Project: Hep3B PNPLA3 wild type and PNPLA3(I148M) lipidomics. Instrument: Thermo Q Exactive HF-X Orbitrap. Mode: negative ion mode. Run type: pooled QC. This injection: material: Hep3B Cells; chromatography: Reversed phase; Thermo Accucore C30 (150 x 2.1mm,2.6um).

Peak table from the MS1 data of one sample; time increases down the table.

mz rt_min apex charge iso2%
715.6127 19.18 8.0e4 - -
681.6139 19.18 3.7e4 - -
712.4868 19.20 1.4e5 1 -
1515.9483 19.20 1.2e5 1 50
757.6466 19.21 4.8e4 - -
555.4983 19.24 3.1e5 - -
583.5301 19.24 2.3e5 - -
579.5721 19.24 1.7e5 - -
1541.9641 19.24 1.2e5 1 46
481.3323 19.24 9.6e4 - -
659.4537 19.24 4.1e4 - -
725.4948 19.26 1.3e5 2 -
582.5310 19.26 5.6e4 - -
221.1543 19.26 5.4e4 - -
565.5564 19.27 2.2e5 1 -
1609.9507 19.27 6.5e4 1 53
486.4227 19.27 4.7e4 - -
623.5988 19.27 4.6e4 1 -
708.6883 19.29 8.4e4 - -
862.6852 19.29 6.4e4 1 -
213.9104 19.29 4.7e4 - -
326.1874 19.29 3.7e4 - -
1294.1239 19.30 5.9e4 1 -
1387.9624 19.32 5.6e4 1 41
248.9725 19.34 3.2e5 - -
1413.9792 19.34 1.6e5 1 35
688.9573 19.34 4.1e4 - -
1500.9929 19.34 3.9e4 - -
525.4706 19.36 3.9e4 - -
1478.0068 19.37 1.5e5 1 -
1439.9958 19.40 2.0e5 1 40
848.7715 19.42 5.5e4 1 -
230.9859 19.42 3.8e4 - -
822.7558 19.43 6.4e4 1 -
214.4546 19.43 4.5e4 - -
1461.9746 19.43 4.3e4 - -
248.9722 19.45 3.4e5 - -
580.5755 19.49 7.6e4 - -
1592.3757 19.49 6.2e4 1 71
1466.0126 19.49 5.5e4 1 -
1375.9630 19.52 1.3e5 1 -
744.5981 19.52 5.4e4 - -
1013.8262 19.52 5.1e4 - -
995.8765 19.54 2.1e5 1 27
1063.8631 19.54 4.1e4 1 -
584.5330 19.55 1.2e5 1 -
1517.9635 19.57 7.5e4 1 46
1585.9505 19.57 5.0e4 - -
248.9723 19.58 3.4e5 - -
1450.9812 19.58 1.9e5 - -
294.1792 19.58 6.2e4 - -
229.9055 19.58 6.1e4 - -
1377.9700 19.58 4.8e4 - -
313.2384 19.58 4.6e4 - -
700.4892 19.58 3.9e4 - -
705.7132 19.58 3.8e4 - -
607.6037 19.59 1.3e5 - -
244.9005 19.59 1.1e5 - -
612.5641 19.59 7.9e4 - -
713.4950 19.59 5.9e4 2 -
605.5883 19.59 4.0e4 - -
1475.9922 19.61 2.2e5 1 -
556.5015 19.61 1.3e5 - -
569.5143 19.61 7.5e4 - -
640.5952 19.61 5.3e4 - -
1458.0232 19.61 4.6e4 - -
514.4543 19.61 3.9e4 - -
651.6300 19.61 3.7e4 - -
726.5026 19.62 7.8e4 2 -
1586.9531 19.62 4.2e4 - -
1611.9629 19.62 3.9e4 1 -
499.4353 19.64 2.6e5 - -
1543.9795 19.64 7.2e4 1 -
597.5457 19.64 5.3e4 - -
239.1288 19.64 4.0e4 - -
1457.0211 19.65 1.7e5 - -
471.4040 19.65 6.0e4 - -
1014.8287 19.65 4.3e4 - -
460.1184 19.65 3.9e4 - -
356.1440 19.67 4.8e4 - -
435.8939 19.67 4.5e4 - -
330.0360 19.67 3.9e4 - -
290.8657 19.67 3.8e4 - -
848.7718 19.68 2.6e5 1 29
211.0971 19.68 6.3e4 - -
300.9020 19.68 6.1e4 - -
272.0193 19.68 6.0e4 - -
462.8798 19.68 4.9e4 - -
328.9978 19.68 4.1e4 - -
446.9056 19.70 2.1e5 - -
1480.0219 19.70 1.1e5 1 46
248.9405 19.70 1.0e5 - -
333.9379 19.70 6.5e4 - -
224.9988 19.70 5.2e4 - -
328.9036 19.70 4.5e4 - -
581.1385 19.70 4.5e4 - -
311.9342 19.70 4.4e4 - -
210.9686 19.70 4.4e4 - -
326.9046 19.70 3.9e4 - -
550.8643 19.70 3.8e4 - -
302.8315 19.70 3.8e4 - -
248.8847 19.71 1.8e5 - -
238.9315 19.71 1.4e5 - -
219.8782 19.71 1.2e5 - -
214.4495 19.71 1.0e5 - -
430.0690 19.71 9.9e4 - -
248.9796 19.71 9.1e4 - -
336.9416 19.71 8.3e4 - -
368.8893 19.71 6.6e4 - -
330.9933 19.71 5.7e4 - -
280.9664 19.71 4.8e4 - -
249.0331 19.73 2.4e5 - -
204.9699 19.73 1.7e5 - -
374.9066 19.73 1.2e5 - -
1415.9947 19.73 6.1e4 1 -
394.8916 19.73 6.0e4 - -
207.0883 19.73 5.4e4 - -
265.9505 19.73 5.3e4 - -
488.8931 19.73 5.1e4 - -
266.9323 19.73 5.0e4 - -
240.9284 19.73 4.0e4 - -
673.4810 19.73 3.9e4 - -
248.9750 19.74 1.7e5 - -
248.8910 19.74 1.6e5 - -
500.4385 19.74 1.0e5 - -
227.9815 19.74 9.2e4 - -
308.9160 19.74 5.4e4 - -
874.7872 19.74 4.1e4 - -
371.0444 19.74 4.1e4 - -
410.9662 19.74 3.8e4 - -
513.4514 19.76 1.2e5 - -
248.9686 19.76 9.8e4 - -
1442.0092 19.76 9.8e4 - -
404.9291 19.76 9.2e4 - -
470.9720 19.76 9.1e4 - -
248.9360 19.76 8.9e4 - -
436.9491 19.76 8.3e4 - -
236.1051 19.76 7.5e4 - -
248.9276 19.76 6.2e4 - -
440.8888 19.76 4.6e4 - -
1007.8972 19.76 3.9e4 - -
462.3226 19.76 3.8e4 - -
1444.0177 19.76 3.7e4 - -
400.9092 19.77 1.6e5 - -
402.9846 19.77 1.5e5 - -
468.8964 19.77 1.2e5 - -
250.1087 19.77 1.2e5 - -
247.8195 19.77 9.6e4 - -
430.9286 19.77 7.2e4 - -
241.9960 19.77 5.2e4 - -
949.7503 19.77 4.9e4 - -
396.8909 19.77 4.7e4 - -
504.8651 19.77 4.0e4 - -
249.0292 19.79 1.9e5 - -
306.9189 19.79 1.6e5 - -
332.9218 19.79 1.4e5 - -
604.8716 19.79 6.4e4 - -
464.9547 19.79 6.0e4 - -
376.9036 19.79 4.8e4 - -
436.8768 19.79 4.1e4 - -
1443.0133 19.80 7.1e4 - -
401.9254 19.80 6.0e4 - -
536.8839 19.82 1.5e5 - -
514.8929 19.82 1.5e5 - -
249.0364 19.82 1.2e5 - -
1294.1252 19.82 1.1e5 1 54
510.8811 19.82 6.9e4 - -
556.8806 19.82 6.3e4 - -
572.8535 19.82 4.8e4 - -
572.9240 19.82 4.5e4 - -
505.9395 19.82 4.1e4 - -
295.2276 19.82 3.9e4 - -
274.9766 19.83 1.9e5 - -
656.8853 19.83 1.3e5 - -
582.8805 19.83 7.2e4 - -
606.9474 19.83 5.5e4 - -
273.9805 19.83 5.1e4 - -
352.9877 19.83 4.8e4 - -
540.9048 19.83 4.2e4 - -
206.9421 19.83 4.1e4 - -
530.8673 19.83 3.8e4 - -
588.8976 19.84 1.4e5 - -
578.8686 19.84 5.3e4 - -
280.8984 19.84 4.8e4 - -
624.8680 19.86 5.6e4 - -
724.8728 19.86 4.1e4 - -
797.6020 19.88 1.1e5 1 -
859.5880 19.88 1.0e5 - -
714.6237 19.88 4.2e4 - -
814.6009 19.89 1.2e5 1 -
485.4197 19.89 8.3e4 - -
410.9514 19.89 5.3e4 - -
611.5616 19.91 1.7e5 - -
763.6051 19.91 4.3e4 - -
794.6323 19.91 3.9e4 - -
667.6237 19.92 7.7e4 - -
239.1287 19.92 4.2e4 - -
1403.9946 19.93 3.4e5 1 43
593.5879 19.93 1.9e5 - -
239.0922 19.93 7.8e4 - -
